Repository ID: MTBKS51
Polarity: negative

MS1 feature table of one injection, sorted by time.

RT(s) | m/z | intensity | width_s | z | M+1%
734 | 101.935 | 1.2e1 | 12 | - | -
734 | 102.946 | 3.1e1 | 3 | - | -
734 | 118.933 | 1.4e1 | 5 | - | -
734 | 272.787 | 1.2e1 | 6 | - | -
735 | 705.466 | 2.2e1 | 2 | - | -
735 | 114.937 | 2.1e1 | 9 | - | -
735 | 707.473 | 2.0e1 | 4 | - | -
735 | 445.235 | 1.5e1 | 7 | - | -
735 | 168.986 | 7.1e0 | 3 | - | -
736 | 311.173 | 2.5e1 | 7 | - | -
736 | 145.937 | 1.4e1 | 4 | - | -
736 | 163.908 | 7.1e0 | 4 | - | -
737 | 173.875 | 1.5e1 | 5 | - | -
737 | 187.976 | 8.1e0 | 6 | - | -
737 | 113.930 | 1.0e1 | 3 | - | -
737 | 706.449 | 1.0e1 | 5 | - | -
737 | 142.941 | 6.1e0 | 4 | - | -
738 | 117.932 | 3.5e1 | 4 | - | -
738 | 144.923 | 3.4e1 | 15 | - | -
739 | 190.925 | 1.0e1 | 5 | - | -
739 | 178.981 | 1.2e1 | 4 | - | -
739 | 134.987 | 8.7e0 | 7 | - | -
739 | 176.866 | 7.1e0 | 4 | - | -
740 | 815.498 | 1.6e1 | 4 | - | -
740 | 154.938 | 7.2e0 | 6 | - | -
741 | 485.274 | 2.3e1 | 4 | - | -
741 | 145.929 | 1.7e1 | 5 | - | -
741 | 134.898 | 1.6e1 | 7 | - | -
741 | 272.798 | 1.4e1 | 5 | - | -
741 | 118.931 | 1.1e1 | 4 | - | -
741 | 134.992 | 1.0e1 | 8 | - | -
741 | 183.017 | 1.0e1 | 6 | - | -
741 | 175.872 | 6.1e0 | 3 | - | -
741 | 114.933 | 1.3e1 | 5 | - | -
742 | 188.866 | 7.1e0 | 4 | - | -
743 | 172.868 | 1.4e1 | 7 | - | -
743 | 685.492 | 1.3e1 | 3 | - | -
743 | 112.985 | 1.2e1 | 9 | - | -
743 | 706.448 | 9.6e0 | 3 | - | -
744 | 707.471 | 2.5e1 | 5 | - | -
744 | 486.278 | 1.1e1 | 5 | - | -
745 | 118.995 | 1.0e1 | 10 | - | -
746 | 685.480 | 2.2e1 | 3 | - | -
746 | 102.947 | 3.3e1 | 7 | - | -
746 | 173.874 | 1.3e1 | 4 | - | -
746 | 178.979 | 1.0e1 | 6 | - | -
746 | 486.293 | 8.9e0 | 5 | - | -
746 | 198.870 | 6.1e0 | 9 | - | -
747 | 144.924 | 3.7e1 | 11 | - | -
747 | 187.849 | 1.0e1 | 4 | - | -
748 | 485.287 | 2.6e1 | 7 | - | -
748 | 162.986 | 1.4e1 | 7 | - | -
748 | 197.862 | 6.7e0 | 6 | - | -
749 | 707.453 | 2.4e1 | 6 | - | -
749 | 773.573 | 5.1e0 | 4 | - | -
749 | 741.466 | 2.0e1 | 3 | - | -
749 | 146.942 | 1.7e1 | 4 | - | -
750 | 743.458 | 6.3e0 | 5 | - | -
750 | 206.976 | 2.2e1 | 6 | - | -
751 | 199.855 | 2.0e1 | 14 | - | -
751 | 200.859 | 1.1e1 | 5 | - | -
751 | 173.873 | 9.9e0 | 4 | - | -
751 | 103.917 | 7.1e0 | 6 | - | -
751 | 172.867 | 1.5e1 | 4 | - | -
751 | 189.855 | 5.7e0 | 6 | - | -
752 | 188.861 | 5.1e0 | 5 | - | -
752 | 272.796 | 1.3e1 | 4 | - | -
754 | 102.951 | 2.4e1 | 4 | - | -
755 | 117.931 | 3.2e1 | 7 | - | -
755 | 708.476 | 1.3e1 | 6 | - | -
755 | 113.926 | 7.8e0 | 7 | - | -
756 | 176.859 | 8.1e0 | 4 | - | -
756 | 312.165 | 1.0e1 | 5 | - | -
757 | 445.244 | 2.0e1 | 7 | - | -
758 | 815.502 | 1.5e1 | 10 | - | -
758 | 118.994 | 7.1e0 | 14 | - | -
758 | 171.935 | 6.1e0 | 7 | - | -
759 | 114.939 | 2.2e1 | 4 | - | -
759 | 101.936 | 2.1e1 | 8 | - | -
760 | 311.171 | 5.0e1 | 23 | - | -
760 | 144.926 | 3.3e1 | 7 | - | -
760 | 103.923 | 7.4e0 | 5 | - | -
760 | 178.980 | 8.1e0 | 5 | - | -
761 | 685.492 | 1.8e1 | 8 | - | -
761 | 486.283 | 1.6e1 | 3 | - | -
761 | 128.931 | 8.1e0 | 4 | - | -
762 | 102.951 | 2.7e1 | 3 | - | -
763 | 134.897 | 1.9e1 | 7 | - | -
763 | 145.932 | 1.5e1 | 3 | - | -
763 | 708.464 | 1.1e1 | 7 | - | -
764 | 216.855 | 1.1e1 | 4 | - | -
764 | 136.895 | 7.1e0 | 3 | - | -
764 | 173.878 | 8.5e0 | 6 | - | -
765 | 176.859 | 9.1e0 | 4 | - | -
766 | 815.492 | 1.7e1 | 7 | - | -
766 | 741.475 | 2.1e1 | 15 | - | -
766 | 101.931 | 1.4e1 | 3 | - | -
766 | 103.924 | 8.1e0 | 3 | - | -
766 | 639.349 | 7.1e0 | 2 | - | -
766 | 183.863 | 6.1e0 | 4 | - | -
